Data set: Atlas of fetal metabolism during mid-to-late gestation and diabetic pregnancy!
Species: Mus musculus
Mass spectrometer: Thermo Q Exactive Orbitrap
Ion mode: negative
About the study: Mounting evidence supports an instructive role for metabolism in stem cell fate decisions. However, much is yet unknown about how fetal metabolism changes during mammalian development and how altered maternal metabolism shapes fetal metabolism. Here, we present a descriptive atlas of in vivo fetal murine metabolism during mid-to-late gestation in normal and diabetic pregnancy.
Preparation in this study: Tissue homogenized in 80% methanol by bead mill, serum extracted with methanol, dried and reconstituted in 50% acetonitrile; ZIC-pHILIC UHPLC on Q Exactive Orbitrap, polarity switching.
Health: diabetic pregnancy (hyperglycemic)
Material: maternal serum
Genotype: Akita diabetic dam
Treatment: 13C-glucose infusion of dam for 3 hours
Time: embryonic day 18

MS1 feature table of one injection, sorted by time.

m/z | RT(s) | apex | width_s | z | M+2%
94.969 | 613 | 2.0e4 | 40 | - | -
138.940 | 613 | 1.8e4 | 14 | - | -
184.965 | 613 | 1.7e4 | 17 | - | -
351.055 | 616 | 3.4e5 | 17 | 1 | -
257.990 | 616 | 1.6e5 | 24 | 1 | 12
175.023 | 616 | 1.3e5 | 24 | 1 | -
186.963 | 616 | 1.2e5 | 14 | - | -
116.927 | 616 | 1.0e5 | 40 | - | -
270.924 | 616 | 8.0e4 | 14 | - | -
365.118 | 616 | 7.5e4 | 14 | - | -
261.001 | 616 | 6.7e4 | 20 | - | -
200.985 | 616 | 5.0e4 | 17 | - | -
365.017 | 616 | 4.8e4 | 20 | - | -
210.123 | 616 | 4.1e4 | 34 | - | -
210.971 | 616 | 3.7e4 | 14 | - | -
185.026 | 616 | 3.0e4 | 37 | - | -
311.168 | 616 | 1.6e4 | 34 | - | -
332.957 | 616 | 1.3e4 | 17 | - | -
194.935 | 620 | 4.0e5 | 31 | - | -
216.917 | 620 | 2.2e5 | 11 | - | -
238.890 | 620 | 6.9e4 | 11 | - | -
264.941 | 620 | 6.3e4 | 11 | - | -
158.933 | 620 | 6.3e4 | 14 | - | -
272.913 | 620 | 5.1e4 | 11 | - | -
254.991 | 620 | 4.7e4 | 31 | - | -
329.046 | 620 | 4.3e4 | 14 | - | -
306.996 | 620 | 4.2e4 | 14 | - | -
218.943 | 620 | 4.1e4 | 11 | - | -
166.974 | 620 | 4.0e4 | 17 | - | -
134.914 | 620 | 4.0e4 | 24 | - | -
358.954 | 620 | 3.8e4 | 24 | - | -
296.920 | 620 | 3.0e4 | 11 | - | -
509.001 | 620 | 2.7e4 | 20 | - | -
118.940 | 623 | 3.9e5 | 27 | - | -
96.949 | 623 | 2.4e5 | 10 | - | -
194.915 | 623 | 2.3e5 | 14 | - | -
194.912 | 623 | 8.3e4 | 14 | - | -
411.018 | 623 | 3.9e4 | 24 | - | -
426.995 | 623 | 3.8e4 | 21 | - | -
374.851 | 623 | 2.9e4 | 20 | - | -
334.868 | 623 | 2.7e4 | 17 | - | -
186.112 | 623 | 2.6e4 | 40 | - | -
185.080 | 623 | 2.1e4 | 37 | - | -
249.149 | 623 | 1.7e4 | 27 | - | -
158.125 | 623 | 1.6e4 | 37 | - | -
174.936 | 626 | 5.0e5 | 17 | - | -
96.933 | 626 | 4.6e5 | 17 | - | -
96.947 | 626 | 4.4e5 | 14 | - | -
138.969 | 626 | 3.9e5 | 14 | - | -
194.895 | 626 | 3.7e5 | 17 | - | -
194.854 | 626 | 3.7e5 | 20 | - | -
96.983 | 626 | 3.3e5 | 17 | - | -
96.962 | 626 | 2.8e5 | 17 | - | -
194.996 | 626 | 2.6e5 | 17 | - | -
316.871 | 626 | 1.9e5 | 20 | - | -
232.882 | 626 | 1.7e5 | 27 | - | -
96.985 | 626 | 1.7e5 | 13 | - | -
195.001 | 626 | 1.6e5 | 13 | - | -
254.902 | 626 | 1.4e5 | 24 | - | -
216.980 | 626 | 1.2e5 | 17 | - | -
182.896 | 626 | 1.1e5 | 40 | - | -
96.945 | 626 | 1.1e5 | 13 | - | -
79.955 | 626 | 1.1e5 | 14 | - | -
96.954 | 626 | 1.1e5 | 14 | - | -
194.887 | 626 | 8.9e4 | 17 | - | -
96.970 | 626 | 8.1e4 | 20 | - | -
252.913 | 626 | 7.4e4 | 14 | - | -
198.926 | 626 | 7.1e4 | 17 | - | -
96.951 | 626 | 6.2e4 | 17 | - | -
194.947 | 626 | 5.4e4 | 13 | - | -
436.819 | 626 | 4.8e4 | 13 | - | -
196.848 | 626 | 3.6e4 | 10 | - | -
184.893 | 626 | 3.6e4 | 108 | - | -
184.933 | 626 | 3.3e4 | 79 | - | -
130.049 | 626 | 3.0e4 | 392 | - | -
175.936 | 626 | 2.8e4 | 17 | - | -
315.874 | 626 | 2.5e4 | 17 | - | -
356.831 | 626 | 2.4e4 | 13 | - | -
330.840 | 626 | 1.9e4 | 17 | - | -
183.000 | 626 | 1.8e4 | 24 | - | -
105.036 | 626 | 1.8e4 | 34 | - | -
216.942 | 626 | 1.8e4 | 17 | - | -
131.070 | 626 | 1.8e4 | 372 | - | -
180.980 | 626 | 1.7e4 | 17 | - | -
292.894 | 630 | 3.4e5 | 17 | - | -
97.958 | 630 | 3.1e5 | 17 | - | -
176.915 | 630 | 2.9e5 | 17 | - | -
254.893 | 630 | 2.9e5 | 17 | - | -
412.841 | 630 | 2.5e5 | 17 | - | -
434.823 | 630 | 2.4e5 | 20 | - | -
218.904 | 630 | 2.0e5 | 20 | - | -
406.013 | 630 | 1.4e5 | 20 | - | -
330.849 | 630 | 1.4e5 | 20 | - | -
503.980 | 630 | 1.1e5 | 20 | - | -
198.918 | 630 | 8.4e4 | 17 | - | -
236.882 | 630 | 8.1e4 | 17 | - | -
466.970 | 630 | 6.9e4 | 20 | - | -
428.815 | 630 | 6.6e4 | 13 | - | -
450.797 | 630 | 6.2e4 | 17 | - | -
338.853 | 630 | 5.9e4 | 20 | - | -
196.884 | 630 | 5.1e4 | 20 | - | -
414.837 | 630 | 4.6e4 | 13 | - | -
374.841 | 630 | 4.0e4 | 17 | - | -
197.921 | 630 | 3.8e4 | 13 | - | -
196.892 | 630 | 3.7e4 | 24 | - | -
276.841 | 630 | 3.6e4 | 17 | - | -
217.907 | 630 | 3.4e4 | 20 | - | -
316.880 | 630 | 3.1e4 | 20 | - | -
276.875 | 630 | 2.9e4 | 13 | - | -
196.951 | 630 | 2.9e4 | 13 | - | -
256.889 | 630 | 2.8e4 | 17 | - | -
414.817 | 630 | 2.8e4 | 13 | - | -
332.845 | 630 | 2.6e4 | 13 | - | -
164.953 | 630 | 2.4e4 | 37 | - | -
281.247 | 630 | 2.4e4 | 37 | - | -
272.904 | 630 | 2.1e4 | 13 | - | -
454.807 | 630 | 2.1e4 | 13 | - | -
137.023 | 630 | 2.0e4 | 37 | - | -
435.918 | 630 | 1.7e4 | 13 | - | -
458.801 | 630 | 1.3e4 | 17 | - | -
336.857 | 633 | 4.3e5 | 24 | - | -
369.004 | 633 | 2.5e5 | 44 | 1 | -
183.997 | 633 | 1.0e5 | 31 | - | -
456.805 | 633 | 9.2e4 | 20 | - | -
182.971 | 633 | 8.9e4 | 385 | - | -
258.990 | 633 | 6.9e4 | 20 | - | -
352.831 | 633 | 6.3e4 | 20 | - | -
173.014 | 633 | 5.4e4 | 13 | - | -
113.012 | 633 | 4.5e4 | 26 | - | -
218.912 | 633 | 4.1e4 | 24 | - | -
182.973 | 633 | 4.0e4 | 379 | - | -
412.852 | 633 | 3.8e4 | 20 | - | -
352.869 | 633 | 3.7e4 | 17 | - | -
368.007 | 633 | 3.4e4 | 40 | - | -
472.779 | 633 | 2.9e4 | 20 | - | -
367.008 | 633 | 2.8e4 | 40 | - | -
278.248 | 633 | 2.3e4 | 129 | - | -
234.879 | 633 | 2.0e4 | 17 | - | -
586.919 | 633 | 1.9e4 | 13 | - | -
96.943 | 633 | 1.7e4 | 20 | - | -
246.960 | 633 | 1.6e4 | 37 | - | -
120.971 | 633 | 1.4e4 | 20 | - | -
120.936 | 633 | 1.3e4 | 21 | - | -
105.934 | 633 | 1.3e4 | 24 | - | -
176.018 | 637 | 4.1e5 | 17 | 1 | -
131.024 | 637 | 2.5e5 | 17 | - | -
112.010 | 637 | 2.1e5 | 10 | - | -
308.047 | 637 | 1.2e5 | 34 | - | -
132.028 | 637 | 1.0e5 | 17 | - | -
94.991 | 637 | 3.7e4 | 50 | - | -
184.987 | 637 | 3.6e4 | 105 | - | -
427.994 | 637 | 3.0e4 | 20 | - | -
488.952 | 637 | 2.7e4 | 20 | - | -
87.034 | 637 | 2.2e4 | 23 | - | -
94.989 | 637 | 2.0e4 | 165 | - | -
228.203 | 637 | 1.8e4 | 37 | - | -
394.965 | 637 | 1.7e4 | 13 | - | -
125.059 | 637 | 1.4e4 | 27 | - | -
85.028 | 640 | 4.6e5 | 23 | - | -
87.007 | 640 | 3.5e5 | 10 | - | -
182.988 | 640 | 1.0e5 | 26 | - | -
86.031 | 640 | 7.8e4 | 23 | - | -
162.956 | 640 | 6.6e4 | 375 | - | -
232.975 | 640 | 4.2e4 | 23 | - | -
128.070 | 640 | 2.9e4 | 26 | - | -
190.985 | 643 | 3.2e5 | 10 | - | -
191.991 | 643 | 2.4e5 | 16 | - | -
372.969 | 643 | 2.1e5 | 23 | - | -
371.973 | 643 | 5.6e4 | 23 | - | -
110.976 | 643 | 5.6e4 | 19 | - | -
112.050 | 643 | 5.3e4 | 395 | - | -
111.019 | 643 | 4.1e4 | 23 | - | -
450.946 | 643 | 3.2e4 | 19 | - | -
157.049 | 643 | 3.1e4 | 319 | - | -
112.039 | 643 | 1.6e4 | 224 | - | -
137.026 | 643 | 1.5e4 | 196 | - | -
113.014 | 646 | 4.2e5 | 19 | - | -
192.031 | 646 | 2.7e5 | 16 | - | -
217.014 | 646 | 2.6e5 | 16 | 1 | -
406.990 | 646 | 2.1e5 | 13 | 1 | -
147.028 | 646 | 1.8e5 | 16 | 1 | -
293.996 | 646 | 1.7e5 | 23 | - | -
114.017 | 646 | 1.3e5 | 16 | 1 | -
95.005 | 646 | 1.2e5 | 16 | - | -
425.001 | 646 | 1.0e5 | 16 | - | -
84.020 | 646 | 7.7e4 | 16 | - | -
502.978 | 646 | 6.6e4 | 13 | - | -
191.984 | 646 | 6.3e4 | 16 | - | -
130.997 | 646 | 6.2e4 | 16 | - | -
128.010 | 646 | 6.0e4 | 19 | - | -
505.077 | 646 | 5.7e4 | 19 | - | -
330.951 | 646 | 5.2e4 | 23 | - | -
250.985 | 646 | 4.5e4 | 23 | - | -
374.958 | 646 | 3.9e4 | 23 | - | -
506.013 | 646 | 3.7e4 | 13 | - | -
95.506 | 646 | 3.4e4 | 13 | - | -
717.011 | 646 | 3.3e4 | 16 | - | -
182.927 | 646 | 3.3e4 | 50 | - | -
182.977 | 646 | 3.2e4 | 102 | - | -
296.981 | 646 | 3.1e4 | 26 | - | -
102.026 | 646 | 2.5e4 | 16 | - | -
71.012 | 646 | 2.4e4 | 241 | - | -
144.065 | 646 | 2.1e4 | 135 | - | -
143.011 | 646 | 1.8e4 | 46 | - | -
126.054 | 646 | 1.6e4 | 358 | - | -
191.007 | 649 | 4.2e5 | 19 | - | -
191.036 | 649 | 4.0e5 | 13 | - | -
191.001 | 649 | 3.4e5 | 13 | - | -
191.004 | 649 | 2.8e5 | 16 | - | -
191.040 | 649 | 2.7e5 | 16 | 1 | 45
408.036 | 649 | 2.7e5 | 19 | 1 | 13
421.000 | 649 | 2.1e5 | 19 | 1 | 21
619.035 | 649 | 1.9e5 | 19 | - | -
503.004 | 649 | 1.6e5 | 19 | 1 | -
620.038 | 649 | 1.3e5 | 16 | - | -
212.988 | 649 | 1.3e5 | 16 | - | -
183.027 | 649 | 1.0e5 | 78 | - | -
407.003 | 649 | 9.6e4 | 19 | 1 | 68
621.041 | 649 | 9.3e4 | 16 | - | -
402.105 | 649 | 8.9e4 | 23 | 1 | -
216.019 | 649 | 7.6e4 | 16 | - | -
230.998 | 649 | 6.8e4 | 19 | - | -
597.040 | 649 | 6.6e4 | 13 | - | -
154.997 | 649 | 6.4e4 | 16 | - | -
111.038 | 649 | 6.3e4 | 16 | - | -
526.948 | 649 | 4.3e4 | 16 | - | -
616.113 | 649 | 4.0e4 | 19 | - | -
184.931 | 649 | 3.9e4 | 56 | - | -
281.266 | 649 | 3.8e4 | 158 | - | -
185.027 | 649 | 3.8e4 | 60 | - | -
284.266 | 649 | 3.7e4 | 210 | - | -
635.008 | 649 | 3.6e4 | 16 | 1 | -
509.000 | 649 | 3.4e4 | 16 | - | -
232.987 | 649 | 3.4e4 | 23 | - | -
409.009 | 649 | 3.2e4 | 13 | - | -
500.082 | 649 | 3.1e4 | 23 | - | -
622.960 | 649 | 3.1e4 | 19 | - | -
110.977 | 649 | 3.0e4 | 16 | - | -
374.975 | 649 | 3.0e4 | 19 | - | -
619.989 | 649 | 3.0e4 | 19 | - | -
298.002 | 649 | 2.5e4 | 19 | - | -
738.992 | 649 | 2.2e4 | 16 | - | -
135.943 | 649 | 2.0e4 | 56 | - | -
120.044 | 649 | 1.5e4 | 61 | - | -
175.023 | 653 | 2.1e5 | 16 | - | -
182.937 | 653 | 1.1e5 | 43 | - | -
524.985 | 653 | 9.4e4 | 19 | 1 | -
189.123 | 653 | 8.7e4 | 19 | - | -
264.951 | 653 | 7.3e4 | 43 | - | -
505.009 | 653 | 5.4e4 | 19 | - | -
312.941 | 653 | 4.4e4 | 26 | - | -
230.962 | 653 | 3.0e4 | 26 | - | -
442.983 | 653 | 2.9e4 | 16 | - | -
117.054 | 653 | 2.8e4 | 347 | - | -
623.047 | 653 | 2.8e4 | 16 | - | -
620.995 | 653 | 2.2e4 | 16 | - | -
714.089 | 653 | 2.2e4 | 16 | - | -
127.050 | 653 | 1.8e4 | 382 | - | -
521.054 | 653 | 1.4e4 | 26 | - | -
427.008 | 656 | 1.2e5 | 26 | 1 | -
228.974 | 656 | 7.5e4 | 36 | - | -
408.954 | 656 | 5.9e4 | 29 | - | -
169.010 | 656 | 4.3e4 | 23 | - | -
171.101 | 656 | 3.2e4 | 389 | - | -
157.085 | 656 | 2.8e4 | 385 | - | -
103.002 | 656 | 2.7e4 | 385 | - | -
213.000 | 659 | 5.6e5 | 40 | 1 | 9
310.977 | 659 | 2.3e5 | 30 | 1 | 12
182.898 | 659 | 8.3e4 | 40 | - | -
183.030 | 659 | 7.5e4 | 31 | - | -
102.062 | 659 | 2.8e4 | 382 | - | -
216.010 | 659 | 2.7e4 | 24 | - | -
448.990 | 659 | 2.7e4 | 16 | 1 | -
347.066 | 659 | 1.8e4 | 13 | - | -
85.003 | 659 | 1.6e4 | 189 | - | -
134.016 | 659 | 1.3e4 | 52 | - | -
131.081 | 662 | 3.1e5 | 20 | 1 | -
234.982 | 662 | 1.5e5 | 40 | 1 | 10
251.040 | 662 | 9.1e4 | 16 | - | -
332.959 | 662 | 9.1e4 | 27 | 1 | 12
171.073 | 662 | 4.3e4 | 16 | - | -
362.228 | 662 | 4.3e4 | 27 | - | -
250.956 | 662 | 3.2e4 | 24 | - | -
424.088 | 662 | 3.1e4 | 27 | - | -
246.990 | 662 | 3.0e4 | 20 | - | -
354.941 | 662 | 2.4e4 | 27 | - | -
249.148 | 662 | 2.1e4 | 326 | - | -
281.247 | 662 | 2.0e4 | 146 | - | -
370.943 | 662 | 1.7e4 | 20 | - | -
94.991 | 666 | 6.0e4 | 23 | - | -
166.050 | 666 | 3.3e4 | 178 | - | -
430.936 | 666 | 2.4e4 | 17 | - | -
273.022 | 666 | 2.2e4 | 17 | - | -
348.932 | 666 | 2.1e4 | 24 | - | -
161.092 | 666 | 2.0e4 | 16 | - | -
370.998 | 666 | 1.6e4 | 13 | - | -
452.917 | 666 | 1.3e4 | 17 | - | -
101.059 | 669 | 3.8e5 | 17 | - | -
182.934 | 669 | 9.7e4 | 38 | - | -
274.975 | 669 | 3.5e4 | 31 | - | -
184.968 | 669 | 2.0e4 | 41 | - | -
118.940 | 669 | 1.9e4 | 59 | - | -
314.904 | 669 | 1.5e4 | 82 | - | -
94.969 | 672 | 1.9e4 | 27 | - | -
187.119 | 676 | 3.6e4 | 21 | - | -
101.059 | 680 | 4.0e5 | 479 | - | -
184.951 | 680 | 2.8e4 | 45 | - | -
171.065 | 680 | 2.6e4 | 342 | - | -
96.978 | 680 | 1.3e4 | 105 | - | -
199.105 | 683 | 5.0e4 | 21 | - | -
386.032 | 683 | 4.7e4 | 18 | - | -
182.930 | 683 | 3.3e4 | 45 | - | -
261.006 | 683 | 1.7e4 | 21 | - | -
159.112 | 687 | 1.5e5 | 21 | - | -
279.071 | 687 | 9.0e4 | 21 | - | -
301.053 | 687 | 3.3e4 | 21 | - | -
243.095 | 687 | 3.3e4 | 21 | - | -
265.077 | 687 | 2.7e4 | 18 | - | -
305.069 | 687 | 1.5e4 | 14 | - | -
341.046 | 687 | 1.3e4 | 14 | - | -
183.027 | 690 | 1.1e5 | 52 | - | -
240.869 | 690 | 3.8e4 | 25 | - | -
162.892 | 690 | 3.5e4 | 28 | - | -
134.971 | 690 | 2.6e4 | 53 | - | -
160.891 | 690 | 2.2e4 | 32 | - | -
156.893 | 690 | 1.9e4 | 25 | - | -
239.870 | 690 | 1.6e4 | 18 | - | -
164.894 | 690 | 1.5e4 | 25 | - | -
94.991 | 693 | 7.4e4 | 28 | - | -
238.869 | 693 | 3.0e4 | 21 | - | -
237.870 | 693 | 2.8e4 | 21 | - | -
159.892 | 693 | 2.4e4 | 28 | - | -
234.871 | 693 | 2.3e4 | 28 | - | -
242.871 | 693 | 1.5e4 | 21 | - | -
236.869 | 693 | 1.4e4 | 18 | - | -
248.022 | 697 | 1.0e5 | 21 | 1 | -
196.927 | 697 | 4.8e4 | 49 | - | -
204.032 | 697 | 3.3e4 | 21 | - | -
182.981 | 697 | 2.6e4 | 32 | - | -
214.938 | 697 | 1.7e4 | 46 | - | -
167.943 | 697 | 1.3e4 | 49 | - | -
122.966 | 701 | 1.9e5 | 59 | - | -
188.938 | 701 | 1.2e5 | 42 | - | -
184.966 | 701 | 8.6e4 | 63 | - | -
224.914 | 701 | 7.1e4 | 43 | - | -
250.946 | 701 | 5.2e4 | 46 | - | -
138.940 | 701 | 4.2e4 | 49 | - | -
286.012 | 701 | 3.6e4 | 49 | - | -
180.951 | 701 | 3.1e4 | 59 | - | -
238.909 | 701 | 2.4e4 | 52 | - | -
236.920 | 701 | 2.3e4 | 49 | - | -
260.891 | 701 | 2.3e4 | 29 | - | -
290.028 | 701 | 2.2e4 | 39 | - | -
240.888 | 701 | 2.1e4 | 29 | - | -
254.918 | 701 | 2.0e4 | 43 | - | -
300.901 | 701 | 1.6e4 | 32 | - | -
134.924 | 701 | 1.5e4 | 53 | - | -
307.994 | 701 | 1.5e4 | 43 | - | -
258.902 | 701 | 1.4e4 | 18 | - | -
274.905 | 701 | 1.3e4 | 42 | - | -
158.942 | 704 | 1.2e5 | 49 | - | -
118.950 | 704 | 1.1e5 | 59 | - | -
136.960 | 704 | 6.4e4 | 59 | - | -
204.912 | 704 | 5.5e4 | 46 | - | -
228.930 | 704 | 5.4e4 | 35 | - | -
320.894 | 704 | 3.4e4 | 22 | - | -
174.916 | 704 | 2.8e4 | 49 | - | -
264.907 | 704 | 2.5e4 | 29 | - | -
184.895 | 704 | 2.3e4 | 21 | - | -
314.885 | 704 | 2.1e4 | 42 | - | -
272.018 | 704 | 1.9e4 | 35 | - | -
312.010 | 704 | 1.9e4 | 29 | - | -
244.904 | 704 | 1.8e4 | 32 | - | -
294.903 | 704 | 1.8e4 | 69 | - | -
220.898 | 704 | 1.7e4 | 46 | - | -
360.867 | 704 | 1.6e4 | 25 | - | -
408.889 | 704 | 1.3e4 | 42 | - | -
378.878 | 704 | 1.3e4 | 28 | - | -
231.991 | 708 | 8.8e4 | 25 | - | -
140.976 | 708 | 7.4e4 | 53 | - | -
298.912 | 708 | 7.0e4 | 35 | - | -
250.035 | 708 | 6.8e4 | 89 | - | -
166.956 | 708 | 5.1e4 | 63 | - | -
206.948 | 708 | 4.4e4 | 42 | - | -
168.048 | 708 | 4.3e4 | 382 | - | -
328.923 | 708 | 4.3e4 | 42 | - | -
182.930 | 708 | 3.5e4 | 17 | - | -
485.196 | 708 | 2.5e4 | 18 | - | -
280.901 | 708 | 1.6e4 | 35 | - | -
394.076 | 708 | 1.5e4 | 18 | - | -
215.066 | 708 | 1.5e4 | 139 | - | -
260.928 | 708 | 1.5e4 | 28 | - | -
297.916 | 708 | 1.4e4 | 32 | - | -
323.144 | 711 | 5.0e4 | 21 | - | -
178.902 | 711 | 1.5e4 | 55 | - | -
153.065 | 715 | 7.4e4 | 24 | - | -
182.998 | 715 | 2.4e4 | 31 | - | -
135.055 | 715 | 1.7e4 | 27 | - | -
303.012 | 715 | 1.6e4 | 30 | - | -
138.909 | 715 | 1.4e4 | 40 | - | -
